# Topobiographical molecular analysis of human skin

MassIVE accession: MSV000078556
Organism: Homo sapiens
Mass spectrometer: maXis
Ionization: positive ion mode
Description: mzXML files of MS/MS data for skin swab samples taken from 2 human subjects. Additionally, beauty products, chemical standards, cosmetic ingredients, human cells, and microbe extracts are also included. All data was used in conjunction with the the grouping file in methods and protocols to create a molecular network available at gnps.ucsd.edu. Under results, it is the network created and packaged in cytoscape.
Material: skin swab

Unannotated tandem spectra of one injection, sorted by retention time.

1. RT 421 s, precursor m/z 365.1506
132.985 | 58%; 163.157 | 58%; 227.173 | 53%; 243.102 | 78%; 249.899 | 53%; 263.202 | 100%; 317.176 | 78%; 331.266 | 69%

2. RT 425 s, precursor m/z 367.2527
131.000 | 6%; 214.081 | 9%; 238.135 | 6%; 243.100 | 6%; 257.218 | 6%; 259.243 | 7%; 284.152 | 7%; 321.161 | 8%; 365.135 | 100%; 365.191 | 6%; 365.266 | 10%; 367.248 | 11%

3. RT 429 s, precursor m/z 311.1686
109.102 | 23%; 121.101 | 23%; 135.044 | 89%; 146.853 | 24%; 155.065 | 21%; 155.107 | 21%; 160.993 | 28%; 161.059 | 27%; 161.095 | 100%; 165.870 | 28%; 201.027 | 23%; 217.202 | 22%; 225.988 | 24%; 227.059 | 28%; 241.080 | 24%; 253.007 | 23%; 255.103 | 23%; 268.137 | 29%; 268.890 | 26%; 289.953 | 23%; 308.201 | 25%; 309.196 | 22%

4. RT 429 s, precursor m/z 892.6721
123.115 | 57%; 143.102 | 60%; 157.087 | 54%; 192.053 | 57%; 222.143 | 57%; 231.209 | 63%; 329.308 | 51%; 330.336 | 54%; 338.109 | 46%; 339.219 | 54%; 353.186 | 54%; 353.213 | 97%; 356.929 | 54%; 733.353 | 100%; 843.662 | 86%; 875.631 | 37%; 876.661 | 46%; 877.700 | 57%; 889.551 | 37%; 890.521 | 37%

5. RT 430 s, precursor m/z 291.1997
103.054 | 7%; 105.070 | 7%; 118.043 | 19%; 120.055 | 6%; 133.064 | 18%; 161.059 | 100%; 162.062 | 11%; 179.070 | 33%; 183.106 | 6%; 192.980 | 6%; 209.089 | 5%; 219.205 | 6%; 258.162 | 7%; 275.205 | 7%; 282.168 | 6%; 285.175 | 7%; 289.294 | 6%

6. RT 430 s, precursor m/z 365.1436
185.045 | 76%; 191.106 | 100%; 253.067 | 92%; 279.260 | 76%; 289.939 | 76%; 297.946 | 80%; 345.321 | 84%; 363.231 | 60%; 363.354 | 76%

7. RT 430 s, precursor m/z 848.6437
93.066 | 42%; 131.068 | 42%; 133.086 | 42%; 161.058 | 54%; 165.088 | 46%; 177.109 | 32%; 191.106 | 52%; 311.206 | 48%; 321.211 | 38%; 435.236 | 40%; 453.114 | 48%; 516.153 | 44%; 529.315 | 32%; 547.405 | 48%; 577.513 | 42%; 636.404 | 38%; 783.816 | 38%; 807.261 | 42%; 808.021 | 50%; 831.593 | 100%; 832.609 | 66%; 833.605 | 36%

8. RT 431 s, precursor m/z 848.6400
133.088 | 9%; 136.084 | 6%; 197.226 | 7%; 203.181 | 7%; 235.104 | 8%; 245.163 | 8%; 248.107 | 7%; 285.268 | 6%; 298.181 | 5%; 455.309 | 8%; 521.408 | 5%; 525.305 | 8%; 531.370 | 7%; 679.434 | 6%; 683.342 | 7%; 701.400 | 6%; 831.604 | 8%; 832.583 | 6%; 833.615 | 4%; 846.537 | 5%; 846.651 | 8%; 848.628 | 100%

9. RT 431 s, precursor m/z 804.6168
133.083 | 6%; 149.103 | 6%; 161.124 | 5%; 177.114 | 7%; 197.226 | 4%; 206.142 | 5%; 221.138 | 4%; 265.164 | 5%; 293.184 | 16%; 294.180 | 5%; 309.188 | 5%; 311.188 | 25%; 329.203 | 11%; 389.158 | 5%; 452.086 | 5%; 547.394 | 11%; 555.304 | 5%; 691.426 | 6%; 785.655 | 5%; 787.574 | 9%; 788.582 | 8%; 804.606 | 100%

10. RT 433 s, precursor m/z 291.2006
90.047 | 5%; 103.054 | 6%; 104.061 | 6%; 105.068 | 5%; 107.070 | 6%; 118.042 | 15%; 119.044 | 5%; 133.065 | 15%; 161.060 | 100%; 161.089 | 5%; 162.066 | 13%; 178.069 | 5%; 179.069 | 59%; 180.069 | 5%; 181.075 | 6%; 211.977 | 4%; 251.945 | 5%; 252.884 | 5%; 268.183 | 7%; 271.940 | 5%; 288.289 | 6%; 289.283 | 5%

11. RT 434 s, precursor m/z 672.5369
89.061 | 8%; 133.086 | 15%; 175.135 | 11%; 179.111 | 8%; 186.126 | 11%; 239.075 | 7%; 293.180 | 8%; 301.173 | 8%; 328.715 | 9%; 329.311 | 10%; 393.259 | 7%; 397.247 | 8%; 453.334 | 8%; 460.252 | 7%; 469.976 | 9%; 503.374 | 8%; 524.967 | 8%; 655.503 | 34%; 656.503 | 17%; 658.504 | 12%; 670.425 | 10%; 672.527 | 100%

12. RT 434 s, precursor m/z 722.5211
147.111 | 71%; 184.983 | 100%; 207.105 | 86%; 227.125 | 75%; 233.081 | 68%; 278.072 | 79%; 283.257 | 50%; 317.216 | 61%; 329.011 | 68%; 349.259 | 68%; 365.138 | 64%; 684.469 | 68%; 703.433 | 75%; 713.456 | 82%; 719.528 | 54%; 720.272 | 50%; 720.489 | 79%; 720.566 | 86%

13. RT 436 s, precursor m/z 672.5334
108.087 | 7%; 133.087 | 7%; 166.127 | 8%; 168.106 | 7%; 177.112 | 11%; 285.280 | 10%; 286.280 | 7%; 309.194 | 12%; 313.184 | 8%; 313.223 | 8%; 353.187 | 9%; 391.302 | 8%; 422.306 | 7%; 443.073 | 8%; 459.283 | 7%; 506.807 | 8%; 611.481 | 7%; 655.492 | 10%; 656.503 | 19%; 667.480 | 7%; 669.477 | 8%; 672.526 | 100%

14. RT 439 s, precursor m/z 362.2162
105.034 | 27%; 129.030 | 9%; 151.092 | 9%; 153.066 | 8%; 163.075 | 100%; 164.077 | 34%; 177.111 | 8%; 178.075 | 8%; 181.064 | 9%; 189.896 | 8%; 193.079 | 10%; 202.069 | 16%; 203.075 | 29%; 204.081 | 11%; 206.093 | 8%; 221.051 | 9%; 232.075 | 83%; 250.086 | 94%; 251.090 | 33%; 268.085 | 8%; 319.192 | 22%; 337.202 | 15%

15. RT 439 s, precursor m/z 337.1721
106.069 | 47%; 107.089 | 45%; 113.973 | 51%; 128.987 | 45%; 131.002 | 47%; 140.984 | 83%; 153.049 | 55%; 156.995 | 43%; 167.001 | 57%; 169.001 | 47%; 177.000 | 47%; 179.002 | 57%; 181.054 | 47%; 189.007 | 43%; 190.999 | 45%; 203.028 | 47%; 218.049 | 51%; 225.038 | 100%; 231.031 | 49%; 241.067 | 45%; 249.110 | 51%; 335.140 | 70%

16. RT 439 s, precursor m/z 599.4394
154.029 | 7%; 185.053 | 6%; 199.135 | 10%; 222.072 | 7%; 226.898 | 8%; 239.115 | 7%; 275.195 | 7%; 284.266 | 12%; 305.005 | 7%; 319.195 | 53%; 320.193 | 21%; 321.236 | 11%; 321.310 | 7%; 337.206 | 100%; 338.208 | 9%; 355.213 | 17%; 356.226 | 7%; 405.308 | 10%; 410.228 | 8%; 439.239 | 7%; 585.379 | 7%; 599.434 | 15%

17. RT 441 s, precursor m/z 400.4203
123.115 | 5%; 143.064 | 4%; 148.991 | 5%; 176.915 | 5%; 185.018 | 5%; 246.175 | 5%; 316.242 | 5%; 337.192 | 5%; 338.161 | 4%; 339.167 | 9%; 352.399 | 5%; 364.394 | 8%; 366.381 | 6%; 375.236 | 5%; 378.149 | 5%; 381.318 | 5%; 382.404 | 84%; 383.406 | 10%; 384.403 | 10%; 397.473 | 5%; 398.310 | 5%; 400.415 | 100%

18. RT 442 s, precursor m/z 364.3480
115.052 | 22%; 133.086 | 44%; 151.096 | 100%; 152.100 | 30%; 163.077 | 18%; 197.226 | 18%; 198.227 | 17%; 241.834 | 20%; 243.110 | 17%; 285.282 | 27%; 286.291 | 17%; 347.313 | 37%; 348.320 | 12%

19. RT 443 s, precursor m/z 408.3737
113.058 | 6%; 121.065 | 6%; 123.119 | 6%; 133.085 | 17%; 141.164 | 6%; 155.016 | 7%; 177.089 | 6%; 177.112 | 23%; 178.114 | 9%; 189.053 | 6%; 195.123 | 49%; 195.171 | 6%; 197.225 | 10%; 253.058 | 6%; 329.852 | 6%; 337.222 | 9%; 343.303 | 10%; 351.205 | 7%; 367.194 | 6%; 391.342 | 100%; 392.347 | 27%; 393.351 | 10%

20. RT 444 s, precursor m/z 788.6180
95.087 | 6%; 115.116 | 6%; 173.157 | 7%; 174.156 | 6%; 231.197 | 10%; 232.211 | 6%; 251.091 | 6%; 261.145 | 7%; 262.190 | 7%; 269.144 | 8%; 269.721 | 7%; 291.159 | 6%; 292.222 | 6%; 371.210 | 9%; 477.301 | 6%; 483.314 | 6%; 605.560 | 8%; 606.574 | 9%; 617.423 | 6%; 772.572 | 9%; 777.505 | 6%; 788.607 | 100%

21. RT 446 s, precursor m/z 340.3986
105.035 | 10%; 163.077 | 18%; 163.149 | 4%; 177.164 | 6%; 237.121 | 4%; 299.052 | 4%; 325.275 | 4%; 338.112 | 7%; 340.395 | 100%

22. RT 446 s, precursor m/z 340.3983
105.032 | 9%; 107.087 | 3%; 163.074 | 13%; 338.108 | 8%; 340.394 | 100%

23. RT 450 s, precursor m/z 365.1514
151.097 | 100%; 199.033 | 60%; 243.101 | 40%; 311.708 | 46%; 324.157 | 38%; 330.878 | 37%

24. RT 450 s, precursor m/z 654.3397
131.084 | 6%; 132.097 | 7%; 133.104 | 6%; 138.091 | 6%; 147.117 | 11%; 159.114 | 7%; 169.073 | 10%; 176.017 | 6%; 283.151 | 7%; 309.280 | 6%; 337.022 | 36%; 337.099 | 15%; 338.109 | 8%; 352.171 | 6%; 378.977 | 9%; 436.302 | 7%; 476.285 | 6%; 582.290 | 6%; 637.304 | 100%; 638.306 | 18%; 639.307 | 15%; 651.421 | 10%

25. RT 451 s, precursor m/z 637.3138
91.051 | 4%; 115.052 | 5%; 116.112 | 4%; 117.067 | 6%; 120.091 | 7%; 141.068 | 7%; 147.116 | 9%; 151.014 | 9%; 164.024 | 4%; 169.073 | 6%; 175.014 | 6%; 227.047 | 5%; 239.050 | 7%; 261.997 | 4%; 337.022 | 37%; 393.092 | 5%; 395.316 | 4%; 581.243 | 13%; 582.248 | 8%; 603.537 | 4%; 634.460 | 5%; 637.307 | 100%

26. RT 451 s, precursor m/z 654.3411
119.089 | 5%; 145.102 | 8%; 147.115 | 7%; 159.084 | 4%; 176.020 | 4%; 181.027 | 7%; 189.051 | 5%; 193.030 | 5%; 227.044 | 7%; 233.183 | 6%; 239.048 | 8%; 260.997 | 4%; 337.025 | 34%; 338.027 | 5%; 338.109 | 5%; 374.235 | 6%; 393.085 | 10%; 469.117 | 5%; 525.194 | 7%; 581.246 | 7%; 637.304 | 100%; 638.309 | 24%

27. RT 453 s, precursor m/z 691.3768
98.100 | 6%; 141.114 | 10%; 156.097 | 8%; 182.080 | 7%; 221.075 | 13%; 233.148 | 6%; 239.090 | 8%; 266.106 | 7%; 281.104 | 8%; 344.941 | 6%; 351.962 | 7%; 365.138 | 8%; 443.353 | 6%; 563.270 | 6%; 571.420 | 21%; 572.417 | 6%; 605.243 | 8%; 635.236 | 7%; 670.874 | 6%; 687.523 | 6%; 688.564 | 9%; 691.368 | 100%

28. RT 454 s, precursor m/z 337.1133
95.085 | 79%; 188.101 | 100%; 189.004 | 79%; 190.900 | 93%; 191.117 | 83%; 207.053 | 66%; 207.981 | 90%; 257.872 | 76%; 288.887 | 83%; 323.299 | 72%

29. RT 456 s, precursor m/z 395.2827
105.037 | 30%; 118.984 | 25%; 130.999 | 51%; 139.073 | 23%; 169.011 | 25%; 177.092 | 24%; 257.210 | 29%; 279.203 | 47%; 313.167 | 97%; 315.164 | 29%; 331.179 | 100%; 332.180 | 28%; 333.167 | 34%; 343.741 | 24%; 349.191 | 55%; 353.288 | 34%; 367.195 | 76%; 368.199 | 33%; 369.189 | 37%; 372.027 | 24%; 393.215 | 30%; 393.299 | 29%

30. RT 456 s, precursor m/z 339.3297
125.097 | 6%; 140.114 | 7%; 170.992 | 7%; 175.153 | 7%; 189.157 | 7%; 196.175 | 6%; 207.133 | 7%; 234.008 | 6%; 234.236 | 8%; 257.259 | 4%; 275.269 | 6%; 281.247 | 6%; 285.229 | 6%; 303.244 | 6%; 313.202 | 5%; 321.207 | 6%; 331.215 | 7%; 332.223 | 20%; 337.105 | 100%; 337.214 | 7%
